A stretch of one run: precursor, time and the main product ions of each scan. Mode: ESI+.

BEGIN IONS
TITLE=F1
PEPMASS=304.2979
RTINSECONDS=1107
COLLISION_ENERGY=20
58.0648 100
212.2379 84
44.0484 55
138.0895 37
41.0411 33
245.0978 32
END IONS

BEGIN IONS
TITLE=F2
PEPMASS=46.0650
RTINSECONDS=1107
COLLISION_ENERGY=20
46.3240 100
END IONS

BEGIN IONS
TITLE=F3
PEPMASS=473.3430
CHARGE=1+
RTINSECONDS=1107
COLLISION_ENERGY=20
473.3422 100
57.0709 21
417.2652 14
228.1816 12
217.1548 11
428.2420 10
238.0509 10
270.0221 8
40.9600 6
172.1172 6
443.4113 6
210.9755 6
337.1620 3
END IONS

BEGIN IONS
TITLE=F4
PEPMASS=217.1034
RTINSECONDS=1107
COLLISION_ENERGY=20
43.9973 100
50.1571 100
68.0566 100
END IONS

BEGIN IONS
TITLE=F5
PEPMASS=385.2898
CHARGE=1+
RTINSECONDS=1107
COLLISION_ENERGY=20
385.2906 100
137.1289 27
97.0625 21
256.2234 19
368.2901 12
341.3495 9
86.8798 4
97.8970 4
150.0530 4
END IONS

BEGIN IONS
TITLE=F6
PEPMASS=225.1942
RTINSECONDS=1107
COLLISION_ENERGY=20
55.0551 100
225.1975 55
143.1156 40
129.1017 12
END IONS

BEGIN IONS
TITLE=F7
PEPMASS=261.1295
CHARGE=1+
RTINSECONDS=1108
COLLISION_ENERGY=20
261.1285 100
43.0537 33
71.0846 22
130.0212 4
197.0831 4
END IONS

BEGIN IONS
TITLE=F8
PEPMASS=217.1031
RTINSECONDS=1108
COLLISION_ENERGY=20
217.1041 100
47.1427 35
50.3632 35
51.4566 35
107.2710 35
124.2443 35
154.6565 35
201.1238 35
END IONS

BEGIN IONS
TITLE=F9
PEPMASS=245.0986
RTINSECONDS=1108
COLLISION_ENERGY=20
71.0846 100
43.0547 75
74.0571 19
208.1067 19
END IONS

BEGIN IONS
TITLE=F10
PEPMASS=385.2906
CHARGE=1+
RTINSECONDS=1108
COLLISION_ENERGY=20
385.2878 100
71.0837 39
119.0884 38
47.0681 29
43.0529 23
338.3373 23
214.1698 21
367.3380 17
END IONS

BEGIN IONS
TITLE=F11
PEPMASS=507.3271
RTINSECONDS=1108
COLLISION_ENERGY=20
507.3252 100
81.0180 32
110.0677 26
253.2882 13
465.3784 12
61.0654 5
240.8990 5
271.7688 5
331.1372 5
END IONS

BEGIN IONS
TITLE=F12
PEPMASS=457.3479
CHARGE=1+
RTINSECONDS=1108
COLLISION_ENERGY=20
457.3472 100
345.2107 4
315.1837 3
201.0212 3
288.1367 2
369.1954 2
156.0831 2
207.0965 2
46.0655 2
329.2179 2
284.2955 2
281.2462 1
367.3024 1
403.2705 1
END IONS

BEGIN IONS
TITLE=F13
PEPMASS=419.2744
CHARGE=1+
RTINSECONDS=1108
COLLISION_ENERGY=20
419.2753 100
136.0210 4
285.2551 4
369.1908 3
358.3094 3
359.1657 2
225.0535 1
END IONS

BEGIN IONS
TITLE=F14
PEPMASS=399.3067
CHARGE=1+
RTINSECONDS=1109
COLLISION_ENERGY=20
399.3054 100
46.0657 37
156.1379 5
45.0386 5
321.3152 5
227.1620 4
184.1694 4
88.0228 3
318.1036 3
71.0844 2
339.1807 2
317.9349 1
END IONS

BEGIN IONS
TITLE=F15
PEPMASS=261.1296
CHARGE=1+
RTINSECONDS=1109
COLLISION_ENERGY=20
261.1310 100
55.0178 44
218.0960 25
END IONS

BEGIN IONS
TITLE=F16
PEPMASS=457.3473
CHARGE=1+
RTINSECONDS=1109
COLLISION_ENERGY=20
457.3482 100
55.0167 4
45.0342 3
439.3954 3
109.1002 3
315.1527 3
179.0520 2
439.3731 2
167.0911 2
207.7648 2
438.3731 1
117.9798 1
158.9747 1
181.9064 1
259.2589 1
END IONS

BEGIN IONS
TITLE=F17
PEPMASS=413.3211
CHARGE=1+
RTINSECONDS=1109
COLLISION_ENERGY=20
413.3220 100
320.2534 4
57.0709 3
55.0527 3
45.0341 3
121.0654 3
46.0647 2
142.9371 2
138.1265 2
165.0926 2
268.1975 2
88.0231 2
149.8933 2
137.0589 1
END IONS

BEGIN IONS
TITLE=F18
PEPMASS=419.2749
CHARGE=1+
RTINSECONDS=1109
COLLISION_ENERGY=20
419.2752 100
57.0703 6
184.0813 5
155.0656 4
335.1819 4
359.2081 4
118.0465 3
361.1971 3
43.0549 3
358.1794 1
211.8555 1
215.7947 1
260.9369 1
412.9514 1
END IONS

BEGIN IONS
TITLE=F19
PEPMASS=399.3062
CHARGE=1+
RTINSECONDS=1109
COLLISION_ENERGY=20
399.3060 100
46.0641 17
45.0323 7
46.0691 7
85.1029 5
149.0218 2
284.3508 1
292.8521 1
310.9839 1
END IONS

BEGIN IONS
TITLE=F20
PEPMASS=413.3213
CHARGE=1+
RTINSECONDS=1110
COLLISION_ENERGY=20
413.3222 100
59.0487 3
121.0620 3
61.0398 2
229.9726 2
46.0646 2
209.1165 2
81.0704 2
57.0687 2
116.0536 2
197.1292 2
380.2486 2
93.0706 2
59.9893 2
142.9370 2
172.1142 1
239.9639 1
END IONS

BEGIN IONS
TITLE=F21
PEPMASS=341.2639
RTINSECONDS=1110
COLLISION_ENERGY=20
341.2644 100
265.2542 13
113.9718 6
END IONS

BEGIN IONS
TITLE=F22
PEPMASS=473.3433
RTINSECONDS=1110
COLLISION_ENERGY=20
473.3446 100
57.0678 20
387.2847 19
117.0550 17
151.0792 16
442.4028 10
269.7644 4
319.9671 4
391.2352 4
END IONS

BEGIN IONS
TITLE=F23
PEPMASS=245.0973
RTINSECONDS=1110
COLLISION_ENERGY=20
214.2441 100
226.1751 69
184.2032 65
245.1006 51
END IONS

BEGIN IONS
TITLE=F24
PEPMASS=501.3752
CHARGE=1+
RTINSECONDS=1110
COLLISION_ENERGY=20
501.3752 100
159.0638 5
59.0604 5
271.1569 4
385.3437 3
499.3598 2
438.3788 2
163.8790 1
214.1401 1
271.7766 1
END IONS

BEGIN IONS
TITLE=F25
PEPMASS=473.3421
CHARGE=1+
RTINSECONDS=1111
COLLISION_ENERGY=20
473.3416 100
172.1146 20
376.0406 18
130.0895 17
349.1425 16
392.6887 14
415.8976 9
437.2559 9
403.8451 3
449.8881 3
END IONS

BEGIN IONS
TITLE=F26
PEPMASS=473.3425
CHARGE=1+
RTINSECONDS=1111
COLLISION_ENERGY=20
473.3424 100
46.0661 16
442.8021 14
172.1144 11
171.0626 11
368.2189 11
356.2565 8
45.0332 5
305.1508 3
412.8300 2
417.2006 2
444.2254 2
END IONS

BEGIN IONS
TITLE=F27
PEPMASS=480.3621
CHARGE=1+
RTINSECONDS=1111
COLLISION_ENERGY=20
45.0339 100
283.1761 62
46.0661 56
308.8479 19
410.3712 14
218.1984 13
441.1304 12
372.2389 8
125.0761 4
260.0440 4
287.0233 4
349.8741 4
414.9596 4
432.7524 4
END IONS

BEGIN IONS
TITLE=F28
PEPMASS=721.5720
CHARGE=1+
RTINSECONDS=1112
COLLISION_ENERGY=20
721.5712 100
353.2282 32
719.5560 20
60.0541 7
689.7753 6
249.1432 6
516.9471 6
238.1145 6
291.1998 5
367.3315 5
354.2311 5
351.2478 4
719.5046 4
153.1264 4
370.3501 4
682.5001 4
369.3476 3
351.2105 3
353.7245 3
356.0500 2
531.7987 2
719.3361 2
705.5447 2
356.3154 1
41.0622 1
59.0605 1
462.9767 1
499.8557 1
END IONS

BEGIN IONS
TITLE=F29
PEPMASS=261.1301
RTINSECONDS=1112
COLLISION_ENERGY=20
261.1316 100
141.0691 23
204.1723 7
80.8923 5
152.1647 5
END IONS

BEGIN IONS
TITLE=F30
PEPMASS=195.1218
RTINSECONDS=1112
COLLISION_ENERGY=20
108.0635 100
96.0836 26
66.8458 19
END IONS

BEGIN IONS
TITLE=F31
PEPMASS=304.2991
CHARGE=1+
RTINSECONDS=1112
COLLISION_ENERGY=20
304.2966 100
212.2364 66
91.0541 28
44.0493 15
END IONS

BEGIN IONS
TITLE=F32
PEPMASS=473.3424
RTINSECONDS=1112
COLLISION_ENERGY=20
473.3418 100
57.0706 36
334.3113 16
397.1606 13
431.3535 13
364.3594 8
225.2799 3
370.9013 3
END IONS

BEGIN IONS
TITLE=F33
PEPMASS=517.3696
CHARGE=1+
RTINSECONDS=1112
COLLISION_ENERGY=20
517.3657 100
74.0958 31
76.0777 20
171.0608 20
59.0713 4
202.8841 4
END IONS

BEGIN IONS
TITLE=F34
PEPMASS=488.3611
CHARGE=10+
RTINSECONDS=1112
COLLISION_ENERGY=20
46.0652 100
424.3982 92
488.3633 84
158.1345 53
425.3979 52
442.4073 19
159.1342 16
43.0537 15
75.0259 13
444.3996 13
176.1033 11
443.4031 10
76.0285 10
152.1379 9
491.2795 8
426.3972 7
424.4314 7
338.3396 6
490.0725 6
180.1719 5
177.1497 5
507.1880 5
491.1189 5
443.7188 4
417.2137 3
443.6112 3
423.8239 2
57.3530 2
END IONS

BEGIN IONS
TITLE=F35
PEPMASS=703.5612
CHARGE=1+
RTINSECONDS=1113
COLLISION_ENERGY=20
703.5590 100
335.2177 74
184.0734 42
701.5458 37
333.2068 19
336.2250 17
446.7137 10
45.0325 10
121.1000 9
164.1507 8
185.0745 8
133.0838 8
367.3343 7
586.4349 7
334.2271 6
114.0644 6
355.0698 6
334.1989 6
503.3022 5
679.4748 5
247.1271 5
647.4963 4
685.5383 4
597.4595 4
686.5723 4
463.3022 3
336.3354 2
335.8456 2
END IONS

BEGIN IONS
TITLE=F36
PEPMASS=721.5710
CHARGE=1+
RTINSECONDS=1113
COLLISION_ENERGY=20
353.2300 100
721.5712 87
351.2093 30
719.5585 29
354.2339 14
330.2228 13
264.1255 9
147.1163 9
591.4703 8
369.3512 8
135.1150 8
660.5975 8
114.0678 7
279.1304 7
351.2301 7
561.4749 7
605.5458 6
364.2957 5
719.1767 5
436.4841 5
339.2870 4
330.6599 4
273.2479 4
330.1023 4
272.0943 3
506.2574 2
656.2333 2
END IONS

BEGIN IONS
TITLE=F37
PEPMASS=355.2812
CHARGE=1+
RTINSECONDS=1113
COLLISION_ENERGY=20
355.2799 100
46.0681 23
57.0689 16
93.8802 3
276.9521 3
END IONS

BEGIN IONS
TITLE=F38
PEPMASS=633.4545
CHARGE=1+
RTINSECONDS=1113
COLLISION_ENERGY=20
633.4519 100
617.5971 19
631.3501 13
579.9816 13
132.0721 13
224.1015 13
618.6318 12
124.0864 12
418.2459 11
264.2704 10
109.1017 10
587.4436 10
418.3384 9
430.2448 9
362.1902 8
483.9361 8
631.5798 8
586.4356 7
295.2216 5
588.4457 5
531.3772 5
133.1203 4
474.3137 3
186.9565 2
405.2930 2
583.4050 2
590.6669 2
END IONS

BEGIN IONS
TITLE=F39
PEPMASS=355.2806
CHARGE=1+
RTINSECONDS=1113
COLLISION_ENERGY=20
355.2797 100
45.0332 8
171.0997 5
227.1711 2
END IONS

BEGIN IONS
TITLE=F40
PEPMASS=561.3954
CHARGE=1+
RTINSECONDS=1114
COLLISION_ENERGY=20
561.3948 100
60.0431 56
331.1720 48
81.0690 42
237.1589 34
199.1689 33
370.3510 29
349.1862 27
396.2158 27
310.2806 24
235.1305 24
415.3179 23
559.3832 20
79.0521 18
195.0956 17
320.1642 13
324.0680 8
333.1853 8
END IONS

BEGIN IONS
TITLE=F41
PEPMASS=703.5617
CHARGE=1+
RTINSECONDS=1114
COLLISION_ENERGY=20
703.5587 100
701.5472 25
335.2170 23
333.2016 16
184.0716 16
144.0869 6
223.1309 6
175.1484 6
336.2240 5
488.3471 5
369.3477 5
211.1099 4
358.0656 4
287.2729 4
564.4466 4
185.0698 3
337.2275 3
614.4538 3
109.0995 3
318.2157 3
462.3242 3
337.2022 3
371.3629 3
701.4240 3
336.4163 2
536.3044 2
370.3566 2
388.7738 1
END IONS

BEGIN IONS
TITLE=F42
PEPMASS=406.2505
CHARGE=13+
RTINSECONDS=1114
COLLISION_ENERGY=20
406.2519 100
196.1079 22
45.0335 19
169.0990 16
118.0651 14
181.0829 14
127.1107 13
110.0591 13
179.0872 13
155.0848 12
360.3255 11
250.1791 11
178.1213 10
195.1219 9
344.9619 8
408.2531 8
213.0457 4
622.7306 3
69.6976 3
126.7516 3
164.5195 3
247.2933 3
259.2462 3
490.9004 3
END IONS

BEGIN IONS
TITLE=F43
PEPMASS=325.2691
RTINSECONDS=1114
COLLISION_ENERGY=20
325.2734 100
46.0646 79
60.0456 59
247.1673 44
226.2176 41
94.9324 9
END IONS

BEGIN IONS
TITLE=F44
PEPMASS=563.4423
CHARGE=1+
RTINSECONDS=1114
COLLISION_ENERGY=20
46.0696 100
237.1473 89
251.0941 89
196.1026 83
387.1894 72
443.3974 53
446.1553 40
53.0403 17
255.0649 17
266.1958 17
375.9034 17
403.3557 17
END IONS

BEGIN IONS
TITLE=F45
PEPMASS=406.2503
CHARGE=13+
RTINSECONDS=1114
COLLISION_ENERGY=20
406.2510 100
196.1109 45
45.0330 16
360.3233 14
119.0843 10
180.3639 8
390.2215 8
41.0372 7
131.0757 6
408.2587 6
167.0710 6
134.0963 5
46.0358 5
178.0790 5
181.0887 5
224.0923 5
257.2504 5
57.0690 4
94.0251 4
179.0878 4
239.1488 4
189.0895 4
202.0970 4
197.1124 4
272.1400 4
391.3416 4
408.6149 4
195.1205 3
END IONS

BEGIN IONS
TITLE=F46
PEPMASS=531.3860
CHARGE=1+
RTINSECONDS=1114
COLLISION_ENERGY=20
531.3848 100
60.0434 14
107.0869 6
177.1142 5
447.3711 5
516.3538 3
173.8863 2
319.0793 2
END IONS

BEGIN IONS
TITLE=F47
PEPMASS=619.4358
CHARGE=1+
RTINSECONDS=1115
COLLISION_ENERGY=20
619.4363 100
602.5938 28
59.0496 22
617.4363 18
266.2807 17
57.0697 12
309.3260 11
445.3393 11
585.5243 9
617.5592 9
617.4590 7
262.2524 7
217.1266 3
369.8486 3
END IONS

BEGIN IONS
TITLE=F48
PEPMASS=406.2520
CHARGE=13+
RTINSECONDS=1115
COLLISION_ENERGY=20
406.2513 100
196.1120 45
197.1155 8
195.1213 7
104.1057 5
45.0323 5
408.2575 5
221.1748 4
295.9449 4
46.0653 4
164.1026 4
108.0815 4
1058.9729 4
360.3248 4
171.0974 3
151.0961 3
389.3389 3
287.2359 3
298.1615 3
257.1374 2
295.1376 2
391.2316 2
119.0848 2
250.1785 2
194.0948 2
149.0429 2
283.0247 2
309.0065 1
END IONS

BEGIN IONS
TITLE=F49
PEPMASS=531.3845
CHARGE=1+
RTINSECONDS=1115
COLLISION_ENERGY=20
531.3840 100
46.0649 23
464.3953 5
417.2261 5
291.2349 4
350.0414 4
332.2222 4
487.2724 3
429.3262 1
473.4515 1
END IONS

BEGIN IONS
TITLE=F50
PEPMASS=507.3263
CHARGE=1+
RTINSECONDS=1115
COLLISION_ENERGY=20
332.2074 100
507.3268 95
422.2203 93
369.2054 86
45.0331 65
52.9999 65
229.1061 58
149.0231 53
264.2911 49
505.3990 28
154.8442 16
156.8810 16
254.8591 16
434.0089 16
END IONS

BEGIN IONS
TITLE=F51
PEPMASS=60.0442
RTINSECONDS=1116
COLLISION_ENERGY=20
41.8200 100
47.5970 100
END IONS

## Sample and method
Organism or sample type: Homo sapiens
MS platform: Bruker TIMS tof MS
Preparation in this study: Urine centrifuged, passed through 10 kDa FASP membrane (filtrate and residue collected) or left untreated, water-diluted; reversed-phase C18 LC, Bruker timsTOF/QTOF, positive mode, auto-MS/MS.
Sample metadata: material: urine; extract: FASP residue (concentrate); chromatography: Reversed phase; Bruker Intensity Solo 1.8 C18-2 (2.1 × 100 mm 1.8 μm 90 Å)
Dataset: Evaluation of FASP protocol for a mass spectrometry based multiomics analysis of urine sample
